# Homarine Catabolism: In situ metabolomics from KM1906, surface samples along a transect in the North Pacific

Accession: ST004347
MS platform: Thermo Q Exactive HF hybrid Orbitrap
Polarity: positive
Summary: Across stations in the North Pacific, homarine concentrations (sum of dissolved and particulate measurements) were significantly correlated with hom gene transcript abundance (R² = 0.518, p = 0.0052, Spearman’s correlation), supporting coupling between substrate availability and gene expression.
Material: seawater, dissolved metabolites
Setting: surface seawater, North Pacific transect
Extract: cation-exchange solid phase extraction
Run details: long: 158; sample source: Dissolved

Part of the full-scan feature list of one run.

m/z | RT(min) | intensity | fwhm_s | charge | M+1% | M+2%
314.147 | 13.45 | 1.5e4 | 13 | - | - | -
169.086 | 13.45 | 1.4e4 | 45 | - | - | -
216.160 | 13.46 | 1.4e4 | 31 | - | - | -
170.154 | 13.49 | 1.7e4 | 114 | - | - | -
447.348 | 13.49 | 1.5e4 | 28 | - | - | -
363.002 | 13.49 | 1.4e4 | 14 | - | - | -
218.009 | 13.51 | 1.8e4 | 20 | - | - | -
230.175 | 13.51 | 1.8e4 | 23 | - | - | -
202.144 | 13.51 | 1.7e4 | 29 | - | - | -
140.021 | 13.52 | 2.8e4 | 132 | - | - | -
129.957 | 13.52 | 2.0e4 | 71 | - | - | -
244.947 | 13.52 | 1.9e4 | 25 | - | - | -
124.042 | 13.52 | 1.8e4 | 24 | - | - | -
128.082 | 13.52 | 1.8e4 | 41 | - | - | -
469.939 | 13.54 | 5.1e4 | 94 | 1 | 30 | -
200.983 | 13.54 | 5.0e4 | 22 | - | - | -
380.859 | 13.54 | 1.6e4 | 7 | - | - | -
151.097 | 13.54 | 1.5e4 | 11 | - | - | -
473.898 | 13.55 | 3.0e4 | 29 | - | - | -
214.180 | 13.55 | 1.4e4 | 6 | - | - | -
356.280 | 13.57 | 1.5e4 | 8 | - | - | -
404.859 | 13.58 | 2.0e4 | 84 | - | - | -
353.936 | 13.58 | 1.4e4 | 33 | - | - | -
479.864 | 13.60 | 2.9e4 | 59 | - | - | -
315.301 | 13.60 | 1.8e4 | 47 | - | - | -
158.118 | 13.60 | 1.4e4 | 11 | - | - | -
482.837 | 13.62 | 2.7e4 | 38 | - | - | -
89.060 | 13.62 | 2.2e4 | 8 | - | - | -
314.886 | 13.62 | 1.5e4 | 10 | - | - | -
296.918 | 13.63 | 1.9e4 | 71 | - | - | -
212.033 | 13.63 | 1.7e4 | 14 | - | - | -
560.814 | 13.65 | 1.8e4 | 28 | - | - | -
502.881 | 13.65 | 1.8e4 | 59 | - | - | -
620.781 | 13.65 | 1.7e4 | 56 | - | - | -
109.065 | 13.65 | 1.6e4 | 81 | - | - | -
250.892 | 13.65 | 1.5e4 | 7 | - | - | -
321.914 | 13.66 | 2.6e4 | 74 | - | - | -
227.294 | 13.66 | 1.5e4 | 9 | - | - | -
375.938 | 13.68 | 1.6e4 | 48 | - | - | -
600.850 | 13.69 | 2.2e4 | 17 | - | - | -
73.077 | 13.69 | 1.9e4 | 55 | - | - | -
329.280 | 13.69 | 1.6e4 | 11 | - | - | -
518.902 | 13.69 | 1.4e4 | 34 | - | - | -
304.900 | 13.71 | 3.8e4 | 52 | - | - | -
111.081 | 13.71 | 1.8e4 | 118 | - | - | -
362.929 | 13.71 | 1.6e4 | 57 | - | - | -
547.916 | 13.71 | 1.5e4 | 13 | - | - | -
357.880 | 13.71 | 1.5e4 | 20 | - | - | -
153.077 | 13.73 | 2.1e4 | 8 | - | - | -
113.060 | 13.73 | 1.8e4 | 171 | - | - | -
174.113 | 13.73 | 1.7e4 | 56 | - | - | -
229.199 | 13.73 | 1.5e4 | 66 | - | - | -
382.877 | 13.74 | 6.1e4 | 90 | - | - | -
395.920 | 13.74 | 3.8e4 | 96 | - | - | -
457.880 | 13.74 | 3.1e4 | 72 | - | - | -
382.130 | 13.74 | 2.1e4 | 57 | - | - | -
480.862 | 13.74 | 2.0e4 | 63 | - | - | -
130.061 | 13.74 | 1.9e4 | 137 | - | - | -
140.107 | 13.74 | 1.7e4 | 22 | - | - | -
130.958 | 13.74 | 1.5e4 | 11 | - | - | -
471.936 | 13.74 | 1.4e4 | 17 | - | - | -
219.936 | 13.74 | 1.4e4 | 13 | - | - | -
344.893 | 13.76 | 2.2e4 | 84 | - | - | -
458.914 | 13.76 | 1.6e4 | 52 | - | - | -
88.022 | 13.77 | 1.6e4 | 28 | - | - | -
66.035 | 13.77 | 1.5e4 | 20 | - | - | -
241.060 | 13.77 | 1.4e4 | 61 | - | - | -
151.097 | 13.79 | 1.8e4 | 45 | - | - | -
435.951 | 13.79 | 1.5e4 | 42 | - | - | -
154.086 | 13.79 | 1.5e4 | 14 | - | - | -
596.879 | 13.80 | 1.8e4 | 18 | - | - | -
156.102 | 13.80 | 1.4e4 | 16 | - | - | -
396.395 | 13.80 | 1.4e4 | 11 | - | - | -
447.348 | 13.80 | 1.4e4 | 15 | - | - | -
116.002 | 13.82 | 2.9e4 | 107 | - | - | -
124.041 | 13.82 | 1.8e4 | 19 | - | - | -
136.076 | 13.82 | 1.7e4 | 23 | - | - | -
602.881 | 13.85 | 2.0e4 | 11 | - | - | -
318.939 | 13.87 | 4.1e4 | 41 | - | - | -
364.028 | 13.87 | 2.6e4 | 17 | - | - | -
286.958 | 13.87 | 2.4e4 | 16 | - | - | -
194.988 | 13.87 | 1.7e4 | 24 | - | - | -
202.144 | 13.87 | 1.5e4 | 29 | - | - | -
268.947 | 13.90 | 5.1e4 | 17 | - | - | -
470.940 | 13.90 | 3.1e4 | 20 | - | - | -
390.965 | 13.90 | 2.9e4 | 51 | - | - | -
164.930 | 13.90 | 2.6e4 | 47 | - | - | -
124.051 | 13.90 | 2.3e4 | 28 | - | - | -
384.403 | 13.90 | 2.2e4 | 97 | - | - | -
210.197 | 13.90 | 1.7e4 | 24 | - | - | -
262.939 | 13.90 | 1.5e4 | 8 | - | - | -
156.077 | 13.90 | 1.4e4 | 5 | - | - | -
308.939 | 13.91 | 2.8e4 | 12 | - | - | -
321.967 | 13.91 | 2.2e4 | 16 | - | - | -
416.374 | 13.91 | 1.5e4 | 83 | - | - | -
387.939 | 13.91 | 1.5e4 | 12 | - | - | -
309.973 | 13.93 | 1.8e4 | 14 | - | - | -
500.891 | 13.93 | 1.7e4 | 36 | - | - | -
216.160 | 13.93 | 1.5e4 | 20 | - | - | -
524.904 | 13.94 | 2.1e4 | 20 | - | - | -
270.041 | 13.94 | 2.0e4 | 16 | - | - | -
582.839 | 13.94 | 1.7e4 | 88 | - | - | -
451.928 | 13.94 | 1.5e4 | 35 | - | - | -
162.985 | 13.96 | 1.5e4 | 31 | - | - | -
313.984 | 13.98 | 2.4e4 | 47 | - | - | -
364.935 | 13.98 | 1.4e4 | 15 | - | - | -
92.071 | 14.01 | 1.6e4 | 21 | - | - | -
100.040 | 14.01 | 1.6e4 | 13 | - | - | -
244.933 | 14.02 | 2.2e4 | 50 | - | - | -
122.060 | 14.02 | 2.1e4 | 21 | - | - | -
357.099 | 14.02 | 1.8e4 | 94 | - | - | -
393.958 | 14.05 | 1.9e4 | 34 | - | - | -
220.926 | 14.07 | 3.7e4 | 52 | - | - | -
578.868 | 14.07 | 1.9e4 | 50 | - | - | -
504.862 | 14.07 | 1.7e4 | 39 | - | - | -
447.347 | 14.07 | 1.5e4 | 9 | - | - | -
362.929 | 14.07 | 1.5e4 | 8 | - | - | -
399.891 | 14.08 | 6.6e4 | 91 | - | - | -
397.916 | 14.08 | 4.5e4 | 77 | - | - | -
315.301 | 14.08 | 1.5e4 | 10 | - | - | -
140.107 | 14.08 | 1.4e4 | 23 | - | - | -
357.880 | 14.08 | 1.4e4 | 7 | - | - | -
252.046 | 14.08 | 1.4e4 | 10 | - | - | -
142.948 | 14.10 | 3.9e4 | 49 | - | - | -
600.850 | 14.10 | 1.9e4 | 7 | - | - | -
284.295 | 14.10 | 1.6e4 | 63 | - | - | -
458.914 | 14.10 | 1.6e4 | 13 | - | - | -
340.348 | 14.10 | 1.5e4 | 4 | - | - | -
144.081 | 14.10 | 1.4e4 | 13 | - | - | -
107.061 | 14.12 | 1.4e4 | 14 | - | - | -
210.197 | 14.12 | 1.4e4 | 12 | - | - | -
156.949 | 14.13 | 4.1e4 | 12 | - | - | -
416.862 | 14.13 | 1.6e4 | 47 | - | - | -
396.395 | 14.13 | 1.5e4 | 13 | - | - | -
134.967 | 14.15 | 4.0e4 | 11 | - | - | -
456.884 | 14.15 | 2.5e4 | 62 | - | - | -
369.135 | 14.15 | 1.7e4 | 25 | - | - | -
124.041 | 14.15 | 1.7e4 | 16 | - | - | -
202.180 | 14.16 | 1.5e4 | 72 | - | - | -
392.961 | 14.18 | 2.5e4 | 38 | - | - | -
520.838 | 14.18 | 1.9e4 | 8 | - | - | -
227.294 | 14.18 | 1.5e4 | 15 | - | - | -
147.081 | 14.18 | 1.5e4 | 42 | - | - | -
338.886 | 14.19 | 2.6e4 | 11 | - | - | -
442.860 | 14.19 | 2.1e4 | 8 | - | - | -
136.062 | 14.19 | 1.9e4 | 107 | - | - | -
105.070 | 14.19 | 1.6e4 | 39 | - | - | -
360.868 | 14.19 | 1.5e4 | 10 | - | - | -
576.833 | 14.21 | 2.3e4 | 9 | - | - | -
270.885 | 14.21 | 1.9e4 | 8 | - | - | -
436.343 | 14.21 | 1.8e4 | 9 | - | - | -
238.889 | 14.21 | 1.7e4 | 10 | - | - | -
204.913 | 14.23 | 6.7e4 | 9 | - | - | -
498.856 | 14.23 | 5.7e4 | 8 | - | - | -
199.930 | 14.23 | 1.7e4 | 8 | - | - | -
419.881 | 14.23 | 1.5e4 | 6 | - | - | -
205.947 | 14.23 | 1.5e4 | 11 | - | - | -
228.105 | 14.23 | 1.5e4 | 27 | - | - | -
261.144 | 14.23 | 1.5e4 | 25 | - | - | -
239.923 | 14.24 | 5.4e4 | 9 | - | - | -
420.878 | 14.24 | 4.8e4 | 10 | - | - | -
180.895 | 14.24 | 3.1e4 | 12 | - | - | -
342.901 | 14.24 | 2.9e4 | 11 | - | - | -
618.805 | 14.24 | 2.3e4 | 8 | - | - | -
295.973 | 14.24 | 1.8e4 | 37 | - | - | -
178.123 | 14.24 | 1.6e4 | 95 | - | - | -
185.154 | 14.24 | 1.5e4 | 24 | - | - | -
139.050 | 14.24 | 1.4e4 | 12 | - | - | -
378.906 | 14.26 | 4.6e4 | 15 | - | - | -
166.916 | 14.26 | 1.9e4 | 13 | - | - | -
184.949 | 14.26 | 1.8e4 | 15 | - | - | -
191.111 | 14.26 | 1.5e4 | 9 | - | - | -
256.166 | 14.26 | 1.4e4 | 34 | - | - | -
232.114 | 14.26 | 1.4e4 | 36 | - | - | -
60.058 | 14.27 | 4.4e4 | 22 | - | - | -
300.928 | 14.27 | 3.5e4 | 13 | - | - | -
224.979 | 14.27 | 2.4e4 | 11 | - | - | -
306.852 | 14.27 | 2.1e4 | 8 | - | - | -
354.027 | 14.27 | 1.8e4 | 33 | - | - | -
340.866 | 14.29 | 4.9e4 | 10 | - | - | -
404.819 | 14.29 | 2.5e4 | 6 | - | - | -
319.880 | 14.29 | 2.1e4 | 9 | - | - | -
303.915 | 14.29 | 2.1e4 | 10 | - | - | -
493.900 | 14.29 | 1.4e4 | 7 | - | - | -
264.884 | 14.30 | 3.8e4 | 8 | - | - | -
384.833 | 14.30 | 1.6e4 | 6 | - | - | -
285.964 | 14.32 | 6.5e4 | 24 | - | - | -
158.913 | 14.32 | 3.2e4 | 11 | - | - | -
144.934 | 14.32 | 3.0e4 | 16 | - | - | -
502.787 | 14.32 | 2.7e4 | 7 | - | - | -
405.913 | 14.32 | 2.5e4 | 9 | - | - | -
354.051 | 14.32 | 1.8e4 | 36 | - | - | -
240.906 | 14.34 | 6.5e4 | 24 | - | - | -
338.924 | 14.34 | 3.8e4 | 11 | - | - | -
227.289 | 14.34 | 1.7e4 | 80 | - | - | -
172.097 | 14.34 | 1.7e4 | 111 | - | - | -
97.085 | 14.34 | 1.6e4 | 17 | - | - | -
181.011 | 14.34 | 1.4e4 | 10 | - | - | -
166.015 | 14.35 | 5.7e4 | 26 | - | - | -
486.859 | 14.35 | 3.1e4 | 19 | - | - | -
412.892 | 14.35 | 2.5e4 | 19 | - | - | -
330.954 | 14.35 | 1.7e4 | 17 | - | - | -
491.815 | 14.35 | 1.5e4 | 16 | - | - | -
292.942 | 14.37 | 4.6e4 | 21 | - | - | -
607.870 | 14.37 | 4.1e4 | 17 | - | - | -
333.969 | 14.37 | 2.6e4 | 22 | - | - | -
402.867 | 14.37 | 2.5e4 | 10 | - | - | -
612.825 | 14.37 | 2.3e4 | 8 | - | - | -
371.865 | 14.37 | 1.9e4 | 19 | - | - | -
209.154 | 14.37 | 1.7e4 | 76 | - | - | -
416.374 | 14.37 | 1.6e4 | 27 | - | - | -
251.991 | 14.38 | 5.9e4 | 291 | - | - | -
179.010 | 14.38 | 5.3e4 | 19 | - | - | -
161.059 | 14.38 | 2.1e4 | 17 | - | - | -
176.962 | 14.38 | 1.7e4 | 29 | - | - | -
215.961 | 14.38 | 1.4e4 | 18 | - | - | -
210.197 | 14.38 | 1.4e4 | 10 | - | - | -
489.917 | 14.40 | 1.4e4 | 12 | - | - | -
223.977 | 14.41 | 5.8e4 | 454 | - | - | -
601.853 | 14.41 | 2.5e4 | 15 | - | - | -
251.985 | 14.41 | 2.0e4 | 143 | - | - | -
153.957 | 14.41 | 1.6e4 | 18 | - | - | -
480.006 | 14.41 | 1.5e4 | 8 | - | - | -
670.982 | 14.41 | 1.5e4 | 11 | - | - | -
120.957 | 14.41 | 1.4e4 | 16 | - | - | -
126.092 | 14.41 | 1.4e4 | 15 | - | - | -
712.953 | 14.43 | 6.4e4 | 12 | - | - | -
481.904 | 14.43 | 3.4e4 | 14 | - | - | -
711.892 | 14.43 | 2.0e4 | 7 | - | - | -
211.005 | 14.43 | 1.8e4 | 18 | - | - | -
135.024 | 14.43 | 1.7e4 | 12 | - | - | -
795.886 | 14.43 | 1.6e4 | 7 | - | - | -
827.947 | 14.46 | 2.3e4 | 12 | - | - | -
716.848 | 14.46 | 2.0e4 | 12 | - | - | -
675.937 | 14.46 | 1.7e4 | 12 | - | - | -
230.995 | 14.48 | 6.7e4 | 14 | - | - | -
593.004 | 14.48 | 6.2e4 | 12 | - | - | -
707.998 | 14.48 | 5.1e4 | 11 | - | - | -
366.910 | 14.48 | 4.0e4 | 17 | - | - | -
596.898 | 14.48 | 2.7e4 | 12 | - | - | -
599.956 | 14.48 | 2.2e4 | 12 | - | - | -
832.902 | 14.48 | 2.0e4 | 11 | - | - | -
822.992 | 14.48 | 2.0e4 | 7 | - | - | -
595.000 | 14.48 | 1.7e4 | 11 | - | - | -
484.962 | 14.48 | 1.6e4 | 12 | - | - | -
325.999 | 14.48 | 1.5e4 | 12 | - | - | -
382.130 | 14.48 | 1.4e4 | 8 | - | - | -
250.018 | 14.49 | 2.2e4 | 13 | - | - | -
139.979 | 14.49 | 1.5e4 | 16 | - | - | -
487.921 | 14.51 | 6.6e4 | 16 | - | - | -
717.909 | 14.51 | 4.9e4 | 14 | - | - | -
254.973 | 14.51 | 2.5e4 | 16 | - | - | -
606.809 | 14.51 | 1.8e4 | 16 | - | - | -
719.905 | 14.51 | 1.7e4 | 12 | - | - | -
714.950 | 14.51 | 1.6e4 | 12 | - | - | -
273.907 | 14.51 | 1.5e4 | 6 | - | - | -
116.082 | 14.51 | 1.5e4 | 70 | - | - | -
602.915 | 14.53 | 6.5e4 | 16 | - | - | -
261.943 | 14.53 | 2.1e4 | 12 | - | - | -
335.910 | 14.53 | 2.1e4 | 22 | - | - | -
565.898 | 14.53 | 1.5e4 | 5 | - | - | -
241.004 | 14.53 | 1.5e4 | 176 | - | - | -
88.022 | 14.53 | 1.5e4 | 34 | - | - | -
197.154 | 14.53 | 1.4e4 | 14 | - | - | -
492.876 | 14.54 | 4.5e4 | 18 | - | - | -
722.864 | 14.54 | 3.1e4 | 16 | - | - | -
450.904 | 14.54 | 2.6e4 | 18 | - | - | -
445.949 | 14.54 | 2.6e4 | 16 | - | - | -
497.832 | 14.54 | 2.5e4 | 20 | - | - | -
281.008 | 14.54 | 2.3e4 | 17 | - | - | -
407.936 | 14.54 | 1.8e4 | 6 | - | - | -
377.882 | 14.56 | 5.5e4 | 21 | - | - | -
297.898 | 14.56 | 3.9e4 | 10 | - | - | -
417.847 | 14.56 | 2.6e4 | 9 | - | - | -
460.815 | 14.56 | 2.5e4 | 11 | - | - | -
455.860 | 14.56 | 2.4e4 | 7 | - | - | -
107.061 | 14.56 | 2.3e4 | 12 | - | - | -
380.885 | 14.56 | 2.0e4 | 17 | - | - | -
502.787 | 14.56 | 1.9e4 | 7 | - | - | -
175.054 | 14.56 | 1.9e4 | 24 | - | - | -
73.040 | 14.56 | 1.8e4 | 19 | - | - | -
120.081 | 14.56 | 1.8e4 | 17 | - | - | -
375.930 | 14.56 | 1.6e4 | 20 | - | - | -
151.097 | 14.56 | 1.6e4 | 11 | - | - | -
215.164 | 14.56 | 1.4e4 | 9 | - | - | -
120.056 | 14.57 | 4.1e4 | 11 | - | - | -
278.862 | 14.57 | 3.8e4 | 10 | - | - | -
106.066 | 14.57 | 1.9e4 | 15 | - | - | -
144.081 | 14.57 | 1.7e4 | 22 | - | - | -
303.915 | 14.57 | 1.7e4 | 9 | - | - | -
105.070 | 14.57 | 1.5e4 | 22 | - | - | -
77.039 | 14.59 | 3.6e4 | 100 | - | - | -
520.356 | 14.59 | 2.2e4 | 8 | - | - | -
244.024 | 14.59 | 2.1e4 | 11 | - | - | -
354.051 | 14.59 | 1.5e4 | 15 | - | - | -
218.975 | 14.60 | 6.2e4 | 29 | - | - | -
319.880 | 14.60 | 3.3e4 | 6 | - | - | -
224.979 | 14.60 | 3.0e4 | 7 | - | - | -
123.056 | 14.60 | 2.8e4 | 11 | - | - | -
159.022 | 14.60 | 2.7e4 | 8 | - | - | -
373.950 | 14.60 | 2.7e4 | 13 | - | - | -
404.820 | 14.60 | 2.2e4 | 6 | - | - | -
70.041 | 14.60 | 2.0e4 | 15 | - | - | -
618.805 | 14.60 | 2.0e4 | 7 | - | - | -
121.101 | 14.60 | 1.8e4 | 37 | - | - | -
205.947 | 14.60 | 1.6e4 | 8 | - | - | -
258.968 | 14.60 | 1.6e4 | 10 | - | - | -
136.076 | 14.60 | 1.5e4 | 56 | - | - | -
124.097 | 14.60 | 1.4e4 | 15 | - | - | -
498.856 | 14.62 | 4.1e4 | 11 | 1 | 42 | -
300.928 | 14.62 | 2.9e4 | 59 | - | - | -
238.889 | 14.62 | 2.8e4 | 11 | - | - | -
306.852 | 14.62 | 2.6e4 | 5 | - | - | -
272.143 | 14.62 | 2.0e4 | 13 | - | - | -
166.917 | 14.62 | 2.0e4 | 11 | - | - | -
576.833 | 14.62 | 1.6e4 | 11 | - | - | -
261.144 | 14.62 | 1.5e4 | 74 | - | - | -
493.900 | 14.62 | 1.4e4 | 4 | - | - | -
420.878 | 14.64 | 5.2e4 | 10 | - | - | -
96.056 | 14.64 | 4.2e4 | 18 | - | - | -
378.906 | 14.64 | 4.1e4 | 19 | - | - | -
180.895 | 14.64 | 3.9e4 | 10 | - | - | -
342.900 | 14.64 | 2.7e4 | 10 | - | - | -
520.838 | 14.64 | 2.5e4 | 8 | - | - | -
236.985 | 14.64 | 2.0e4 | 27 | - | - | -
340.349 | 14.64 | 1.8e4 | 25 | - | - | -
223.945 | 14.64 | 1.8e4 | 11 | - | - | -
295.973 | 14.64 | 1.7e4 | 42 | - | - | -
213.278 | 14.64 | 1.6e4 | 19 | - | - | -
101.079 | 14.64 | 1.5e4 | 22 | - | - | -
497.859 | 14.64 | 1.5e4 | 4 | - | - | -
239.923 | 14.65 | 4.9e4 | 11 | - | - | -
456.883 | 14.65 | 2.8e4 | 54 | - | - | -
270.885 | 14.65 | 2.0e4 | 8 | - | - | -
202.144 | 14.65 | 1.7e4 | 29 | - | - | -
212.165 | 14.65 | 1.5e4 | 45 | - | - | -
170.118 | 14.65 | 1.4e4 | 12 | - | - | -
442.860 | 14.68 | 1.7e4 | 20 | - | - | -
294.952 | 14.72 | 5.7e4 | 187 | - | - | -
89.108 | 14.72 | 5.4e4 | 166 | - | - | -
186.953 | 14.72 | 2.5e4 | 57 | - | - | -
183.102 | 14.72 | 1.9e4 | 221 | - | - | -
86.097 | 14.72 | 1.9e4 | 32 | - | - | -
208.127 | 14.72 | 1.7e4 | 45 | - | - | -
360.868 | 14.72 | 1.5e4 | 24 | - | - | -
140.107 | 14.72 | 1.5e4 | 16 | - | - | -
100.051 | 14.72 | 1.5e4 | 11 | - | - | -
169.086 | 14.72 | 1.4e4 | 28 | - | - | -
88.088 | 14.73 | 1.5e4 | 64 | - | - | -
66.035 | 14.75 | 1.5e4 | 39 | - | - | -
338.870 | 14.76 | 1.8e4 | 54 | - | - | -
109.076 | 14.76 | 1.6e4 | 58 | - | - | -
556.844 | 14.78 | 1.6e4 | 12 | - | - | -
477.869 | 14.78 | 1.5e4 | 13 | - | - | -
369.135 | 14.78 | 1.5e4 | 40 | - | - | -
77.039 | 14.80 | 4.1e4 | 14 | - | - | -
313.996 | 14.80 | 3.4e4 | 100 | - | - | -
280.900 | 14.80 | 2.0e4 | 36 | - | - | -
214.984 | 14.80 | 1.8e4 | 60 | - | - | -
124.040 | 14.80 | 1.6e4 | 26 | - | - | -
506.853 | 14.80 | 1.6e4 | 6 | - | - | -
358.202 | 14.80 | 1.5e4 | 39 | - | - | -
139.988 | 14.81 | 2.7e4 | 53 | - | - | -
460.855 | 14.81 | 1.7e4 | 12 | - | - | -
354.051 | 14.81 | 1.6e4 | 26 | - | - | -
140.959 | 14.83 | 5.0e4 | 74 | - | - | -
208.935 | 14.83 | 2.3e4 | 51 | - | - | -
182.027 | 14.83 | 1.4e4 | 36 | - | - | -
294.973 | 14.84 | 1.9e4 | 54 | - | - | -
162.985 | 14.84 | 1.5e4 | 79 | - | - | -
153.128 | 14.84 | 1.4e4 | 20 | - | - | -
107.967 | 14.86 | 1.6e4 | 56 | - | - | -
333.056 | 14.86 | 1.5e4 | 58 | - | - | -
620.782 | 14.87 | 1.6e4 | 7 | - | - | -
242.908 | 14.87 | 1.6e4 | 16 | - | - | -
148.040 | 14.87 | 1.4e4 | 6 | - | - | -
357.099 | 14.89 | 1.9e4 | 40 | - | - | -
147.081 | 14.89 | 1.5e4 | 34 | - | - | -
229.200 | 14.89 | 1.5e4 | 39 | - | - | -
423.869 | 14.89 | 1.4e4 | 28 | - | - | -
353.906 | 14.90 | 1.6e4 | 6 | - | - | -
335.979 | 14.94 | 2.5e4 | 57 | - | - | -
166.050 | 14.94 | 1.6e4 | 88 | - | - | -
261.121 | 14.95 | 2.2e4 | 24 | - | - | -
274.910 | 14.95 | 1.8e4 | 43 | - | - | -
120.973 | 14.97 | 2.8e4 | 12 | - | - | -
121.102 | 14.98 | 1.4e4 | 36 | - | - | -
275.928 | 15.00 | 2.3e4 | 54 | - | - | -
129.957 | 15.03 | 2.2e4 | 32 | - | - | -
383.877 | 15.03 | 1.8e4 | 35 | - | - | -
232.114 | 15.03 | 1.6e4 | 32 | - | - | -
185.154 | 15.03 | 1.5e4 | 11 | - | - | -
122.060 | 15.03 | 1.4e4 | 21 | - | - | -
60.058 | 15.06 | 4.3e4 | 60 | - | - | -
124.041 | 15.06 | 1.5e4 | 8 | - | - | -
477.870 | 15.08 | 1.8e4 | 52 | - | - | -
418.897 | 15.08 | 1.4e4 | 12 | - | - | -
338.885 | 15.09 | 2.1e4 | 20 | - | - | -
179.011 | 15.09 | 1.5e4 | 13 | - | - | -
378.863 | 15.12 | 1.9e4 | 45 | - | - | -
